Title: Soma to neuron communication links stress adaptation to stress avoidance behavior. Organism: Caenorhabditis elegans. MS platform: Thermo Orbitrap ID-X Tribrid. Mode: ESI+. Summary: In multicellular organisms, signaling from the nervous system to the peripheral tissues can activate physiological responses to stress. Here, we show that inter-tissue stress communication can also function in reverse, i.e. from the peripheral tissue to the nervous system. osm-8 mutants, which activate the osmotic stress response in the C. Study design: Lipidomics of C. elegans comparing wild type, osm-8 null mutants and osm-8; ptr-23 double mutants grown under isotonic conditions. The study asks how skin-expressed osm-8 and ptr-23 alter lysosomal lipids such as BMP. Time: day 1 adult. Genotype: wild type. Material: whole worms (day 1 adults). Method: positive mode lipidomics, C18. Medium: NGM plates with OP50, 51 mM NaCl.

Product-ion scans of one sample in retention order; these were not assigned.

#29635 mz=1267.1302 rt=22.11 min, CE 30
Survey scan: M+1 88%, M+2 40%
603.543:100 163.148:91 597.948:73 166.898:67 367.881:66

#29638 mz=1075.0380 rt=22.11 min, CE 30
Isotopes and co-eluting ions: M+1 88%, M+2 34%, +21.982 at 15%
277.994:100 541.893:98 550.861:98 147.779:93

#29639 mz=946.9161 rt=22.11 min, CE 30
661.620:100 633.571:51 647.597:39 678.286:32 111.926:32 131.986:30

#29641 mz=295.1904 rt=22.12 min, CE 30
76.242:100 179.670:88 183.980:86 208.852:83

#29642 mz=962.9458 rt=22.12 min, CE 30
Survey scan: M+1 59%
195.075:100 403.088:88 826.827:84 166.134:81 301.144:71

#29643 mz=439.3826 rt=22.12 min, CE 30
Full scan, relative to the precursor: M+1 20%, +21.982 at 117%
239.394:100 61.118:94 312.531:92 61.388:92 197.653:88

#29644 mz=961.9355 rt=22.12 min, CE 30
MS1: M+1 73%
521.249:100 343.036:84

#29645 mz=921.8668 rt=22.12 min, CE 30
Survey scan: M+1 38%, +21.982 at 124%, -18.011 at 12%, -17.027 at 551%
659.542:100 778.437:96 326.200:80 265.911:79

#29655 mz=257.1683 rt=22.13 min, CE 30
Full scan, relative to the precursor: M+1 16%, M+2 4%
257.168:100 175.091:13

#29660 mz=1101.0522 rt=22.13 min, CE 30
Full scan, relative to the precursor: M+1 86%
277.859:100 288.992:98

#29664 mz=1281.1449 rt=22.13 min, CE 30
149.134:100 617.553:83 353.304:55 618.568:53 161.133:50 339.292:48 349.186:41 147.952:40 247.042:37 553.679:36 355.210:32

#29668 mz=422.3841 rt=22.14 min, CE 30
89.910:100 217.927:96 81.438:91 70.747:90
